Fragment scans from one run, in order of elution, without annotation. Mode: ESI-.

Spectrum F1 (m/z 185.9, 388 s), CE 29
strong (>30%): 92.8 123.9 141.0 147.0 148.0 166.0 167.0 168.1
medium (5-30%): 89.9 90.9 91.8 93.8 114.9 115.9 116.8 119.9 121.3 122.0 122.9 125.0 133.8 134.9 142.0 146.0 149.1 153.8 154.9 165.0

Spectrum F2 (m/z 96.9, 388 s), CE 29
strong (>30%): 96.6
weak (<5%): 52.7

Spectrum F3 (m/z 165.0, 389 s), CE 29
strong (>30%): 101.1 101.8 120.9 132.9 136.9 148.8 164.9
medium (5-30%): 60.8 73.7 74.9 75.8 86.8 91.9 92.8 100.0 102.9 114.9 118.0 119.0 121.9 132.1 133.9 135.0 136.0 145.9 146.9 147.8 150.0

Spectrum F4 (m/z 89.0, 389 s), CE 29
strong (>30%): 88.8
weak (<5%): 75.0

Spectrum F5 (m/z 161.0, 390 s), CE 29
strong (>30%): 72.9 100.8 116.7 131.0 132.7 160.9
medium (5-30%): 58.7 70.8 82.8 84.9 86.9 88.8 96.8 112.9 114.9 117.9 124.8 129.0 129.8 141.8 142.9
weak (<5%): 102.8

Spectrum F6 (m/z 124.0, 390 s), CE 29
strong (>30%): 61.8 79.7
medium (5-30%): 79.1 103.9 104.8 123.8
weak (<5%): 92.0

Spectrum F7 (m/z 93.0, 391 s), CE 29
strong (>30%): 92.8
weak (<5%): 74.0

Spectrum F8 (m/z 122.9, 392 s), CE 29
strong (>30%): 122.9
medium (5-30%): 103.9 104.9
weak (<5%): 58.8 59.9 77.8 78.9 91.0 91.9 93.8 95.9 101.9 102.8

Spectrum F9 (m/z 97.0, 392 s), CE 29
strong (>30%): 96.7
weak (<5%): 52.7

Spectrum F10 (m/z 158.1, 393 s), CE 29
strong (>30%): 158.1
weak (<5%): 96.9 111.8 112.9 114.0 138.9 140.0 140.9

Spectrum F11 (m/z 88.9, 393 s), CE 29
strong (>30%): 88.7
medium (5-30%): 87.9

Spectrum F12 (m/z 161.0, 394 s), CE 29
strong (>30%): 72.9 100.8 116.9 130.9 132.8 160.8
medium (5-30%): 58.7 82.8 84.7 86.8 88.8 96.8 98.8 112.9 114.9 116.2 120.5 124.8 129.0 129.9 133.9 142.9
weak (<5%): 70.8 102.8 117.8

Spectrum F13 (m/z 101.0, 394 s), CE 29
strong (>30%): 100.8
weak (<5%): 72.9 81.7

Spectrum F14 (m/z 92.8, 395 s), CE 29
strong (>30%): 92.8
medium (5-30%): 91.9

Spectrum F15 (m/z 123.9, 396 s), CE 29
strong (>30%): 61.6 79.8
medium (5-30%): 79.1 91.9 103.9 104.9 123.9

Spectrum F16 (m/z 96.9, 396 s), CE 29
strong (>30%): 96.8
weak (<5%): 52.6

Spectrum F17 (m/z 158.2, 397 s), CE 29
strong (>30%): 158.0
weak (<5%): 96.8 113.0 114.0 138.9 140.8

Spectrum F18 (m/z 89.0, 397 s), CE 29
strong (>30%): 88.8
medium (5-30%): 88.0

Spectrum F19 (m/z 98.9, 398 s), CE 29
strong (>30%): 98.7
weak (<5%): 54.7

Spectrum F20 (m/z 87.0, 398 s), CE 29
strong (>30%): 86.7
medium (5-30%): 85.9

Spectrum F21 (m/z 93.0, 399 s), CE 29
strong (>30%): 92.7
weak (<5%): 60.0 60.9 90.9

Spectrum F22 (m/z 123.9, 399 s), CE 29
strong (>30%): 61.8 79.8 123.7
medium (5-30%): 79.1 104.9
weak (<5%): 91.9

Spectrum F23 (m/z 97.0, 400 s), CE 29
strong (>30%): 96.7
weak (<5%): 52.7

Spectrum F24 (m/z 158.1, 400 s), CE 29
strong (>30%): 158.1
weak (<5%): 111.9 112.8 129.1 138.9

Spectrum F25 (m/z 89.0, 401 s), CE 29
strong (>30%): 88.8
medium (5-30%): 88.0

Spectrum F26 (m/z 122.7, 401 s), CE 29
strong (>30%): 122.9
medium (5-30%): 103.8 105.0
weak (<5%): 60.0 77.7 91.0 91.9 92.9 94.0 94.8

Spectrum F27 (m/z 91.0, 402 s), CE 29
strong (>30%): 90.8
weak (<5%): 88.9

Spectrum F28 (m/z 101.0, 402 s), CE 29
strong (>30%): 100.8
weak (<5%): 72.9 81.9

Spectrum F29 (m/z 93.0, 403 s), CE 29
strong (>30%): 92.7
weak (<5%): 60.9 73.8

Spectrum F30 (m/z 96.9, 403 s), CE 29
strong (>30%): 96.7
weak (<5%): 52.9

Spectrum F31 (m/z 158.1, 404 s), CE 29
strong (>30%): 158.1
weak (<5%): 112.9 139.1 139.9

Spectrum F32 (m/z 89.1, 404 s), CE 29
strong (>30%): 88.8
medium (5-30%): 87.9

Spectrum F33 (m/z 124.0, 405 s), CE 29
strong (>30%): 61.7 79.5
medium (5-30%): 104.7 123.7
weak (<5%): 91.9 103.8

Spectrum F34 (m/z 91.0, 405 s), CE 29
strong (>30%): 91.0
weak (<5%): 88.8

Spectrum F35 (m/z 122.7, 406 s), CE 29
strong (>30%): 122.9
medium (5-30%): 59.8 77.8 93.8 104.0
weak (<5%): 92.8 103.0 104.7

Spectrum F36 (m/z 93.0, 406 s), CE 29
strong (>30%): 92.7
weak (<5%): 58.9 60.9 73.8

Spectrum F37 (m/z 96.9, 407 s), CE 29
strong (>30%): 96.7
weak (<5%): 52.8

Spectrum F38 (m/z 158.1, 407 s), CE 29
strong (>30%): 158.1
weak (<5%): 112.9 139.0 140.0

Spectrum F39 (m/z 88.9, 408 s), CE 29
strong (>30%): 88.9
weak (<5%): 59.0 74.9

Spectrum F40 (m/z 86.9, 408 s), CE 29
strong (>30%): 86.8
medium (5-30%): 85.9

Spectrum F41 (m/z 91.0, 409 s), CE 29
strong (>30%): 90.8
weak (<5%): 60.0 71.0

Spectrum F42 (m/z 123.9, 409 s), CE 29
strong (>30%): 61.7 79.6
medium (5-30%): 104.9 123.8
weak (<5%): 105.8

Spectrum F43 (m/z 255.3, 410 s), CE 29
strong (>30%): 237.1 255.1
medium (5-30%): 188.8 210.8 213.0 228.9 232.8 241.3 242.0 242.9 245.3
weak (<5%): 125.2 155.7 181.2 194.9 196.1 211.4 214.9 219.1 223.1 226.4 227.1 231.0 234.5 238.4 239.1

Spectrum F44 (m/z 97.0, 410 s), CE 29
strong (>30%): 96.8
weak (<5%): 52.7

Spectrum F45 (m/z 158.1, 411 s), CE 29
strong (>30%): 158.0
weak (<5%): 112.9 138.7

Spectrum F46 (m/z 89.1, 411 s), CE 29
strong (>30%): 88.8
weak (<5%): 58.9 60.9 76.9

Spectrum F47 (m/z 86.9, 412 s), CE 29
strong (>30%): 86.7

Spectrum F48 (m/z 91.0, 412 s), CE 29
strong (>30%): 90.7
weak (<5%): 60.0 73.0 88.8

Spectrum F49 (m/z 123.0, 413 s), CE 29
strong (>30%): 122.9
medium (5-30%): 59.7 103.9 104.8
weak (<5%): 61.7 77.8 93.8 102.1

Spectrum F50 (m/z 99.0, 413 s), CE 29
strong (>30%): 98.8
weak (<5%): 54.6

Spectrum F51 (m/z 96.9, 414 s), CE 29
strong (>30%): 96.7
weak (<5%): 52.7

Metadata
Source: Nicotiana tabacum
Preparation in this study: Lyophilized leaf (6 mg) extracted in methanol with recovery standards on a MicroLab STAR system; split for LC and GC. LC-MS on Thermo LTQ in positive and negative ion modes.
This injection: method: LC-MS negative ion mode, Thermo LTQ; material: leaf; strain: White Burley
Dataset: M-CMV infected Nicotiana tabacum
Repository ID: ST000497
